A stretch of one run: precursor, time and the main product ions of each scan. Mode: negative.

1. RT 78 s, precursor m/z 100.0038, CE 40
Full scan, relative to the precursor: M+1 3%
MZ	abundance
72.9925	100
100.0037	10

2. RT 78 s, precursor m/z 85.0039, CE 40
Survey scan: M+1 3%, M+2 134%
MZ	abundance
57.9927	5
85.0039	100

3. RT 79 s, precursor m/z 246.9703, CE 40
MZ	abundance
58.0291	24
85.0403	49
116.9828	100
131.0676	21

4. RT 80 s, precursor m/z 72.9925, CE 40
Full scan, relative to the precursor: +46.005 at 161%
MZ	abundance
53.0554	1
57.1322	1
61.4374	1
62.4266	1
64.1079	1
71.0042	1
72.9926	100

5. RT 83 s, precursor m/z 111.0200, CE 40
MZ	abundance
69.4863	2
111.0199	100

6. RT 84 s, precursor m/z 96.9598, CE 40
MZ	abundance
78.9585	8
79.9569	5
96.9599	100

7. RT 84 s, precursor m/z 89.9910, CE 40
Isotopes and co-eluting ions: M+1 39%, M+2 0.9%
MZ	abundance
60.9924	100
61.9960	4
89.9912	5

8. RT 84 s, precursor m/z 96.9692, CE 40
MZ	abundance
78.9585	100
79.9570	57

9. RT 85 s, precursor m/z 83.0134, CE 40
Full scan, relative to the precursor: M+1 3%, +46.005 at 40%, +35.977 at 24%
MZ	abundance
51.0660	9
55.0183	91
76.0035	10
83.0136	100

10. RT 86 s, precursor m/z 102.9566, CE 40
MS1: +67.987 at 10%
MZ	abundance
52.8034	3
57.4442	3
58.8403	3
59.0133	100
73.7310	2
74.9618	3
80.3802	3

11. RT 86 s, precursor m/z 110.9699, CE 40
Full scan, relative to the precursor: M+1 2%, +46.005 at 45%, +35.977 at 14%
MZ	abundance
110.9751	16
111.0088	27
111.0200	100
111.0454	22

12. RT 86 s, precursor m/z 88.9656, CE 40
MZ	abundance
60.9925	100

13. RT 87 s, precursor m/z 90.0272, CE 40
MZ	abundance
60.9925	100
61.9958	5
87.0084	1
90.0276	5

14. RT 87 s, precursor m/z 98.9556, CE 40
MZ	abundance
55.0183	1
71.0133	6
72.9927	11
78.9587	1
81.9528	5
98.9558	100

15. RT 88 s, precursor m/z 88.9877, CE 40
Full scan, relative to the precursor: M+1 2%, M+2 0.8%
MZ	abundance
60.9924	100
88.9876	66

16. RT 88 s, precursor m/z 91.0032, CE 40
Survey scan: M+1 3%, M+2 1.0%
MZ	abundance
60.9924	69
61.9959	18
62.9967	100
72.9928	22

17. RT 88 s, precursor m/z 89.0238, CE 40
MZ	abundance
60.9924	100
89.0242	25

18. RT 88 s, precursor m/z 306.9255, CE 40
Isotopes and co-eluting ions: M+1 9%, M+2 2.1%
MZ	abundance
90.9710	31
144.9456	100
216.9306	15

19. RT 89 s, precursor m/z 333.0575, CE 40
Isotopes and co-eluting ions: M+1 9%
MZ	abundance
60.9924	23
88.9876	100
139.9848	2
174.0809	2
266.1423	2

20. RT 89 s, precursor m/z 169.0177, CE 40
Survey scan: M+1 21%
MZ	abundance
75.9946	9
96.9597	100
114.9518	39
169.0182	62

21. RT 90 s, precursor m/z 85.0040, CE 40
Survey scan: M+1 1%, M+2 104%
MZ	abundance
57.9927	7
67.0918	1
85.0039	100

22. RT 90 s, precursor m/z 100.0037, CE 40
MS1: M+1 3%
MZ	abundance
71.0132	1
72.9926	100
100.0037	12

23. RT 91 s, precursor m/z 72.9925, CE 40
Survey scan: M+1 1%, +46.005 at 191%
MZ	abundance
61.0184	1
72.9925	100

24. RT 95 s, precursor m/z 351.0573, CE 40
MZ	abundance
52.9887	53
85.0290	63
88.9062	58
108.1255	58
115.0034	63
182.0166	56
351.0544	100

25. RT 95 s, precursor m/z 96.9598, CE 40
MZ	abundance
78.9584	5
79.9569	4
96.9599	100

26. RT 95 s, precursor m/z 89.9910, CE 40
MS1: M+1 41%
MZ	abundance
60.9924	100
61.9958	4
89.9912	5

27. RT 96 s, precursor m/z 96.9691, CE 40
MZ	abundance
78.9585	100
79.9570	99

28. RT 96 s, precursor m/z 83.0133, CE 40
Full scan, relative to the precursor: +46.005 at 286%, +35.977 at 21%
MZ	abundance
55.0181	73
68.0008	11
83.0138	100

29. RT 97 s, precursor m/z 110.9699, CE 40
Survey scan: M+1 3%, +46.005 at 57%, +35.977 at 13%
MZ	abundance
54.9610	73
57.9602	82
92.0818	100
110.9708	90

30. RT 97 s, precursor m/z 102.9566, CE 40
MZ	abundance
57.0339	5
59.0132	100
59.0489	3
73.9606	3
74.0245	5
74.9614	5
75.0083	3

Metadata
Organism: Canis lupus familiaris
MS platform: Thermo Q Exactive Orbitrap
Study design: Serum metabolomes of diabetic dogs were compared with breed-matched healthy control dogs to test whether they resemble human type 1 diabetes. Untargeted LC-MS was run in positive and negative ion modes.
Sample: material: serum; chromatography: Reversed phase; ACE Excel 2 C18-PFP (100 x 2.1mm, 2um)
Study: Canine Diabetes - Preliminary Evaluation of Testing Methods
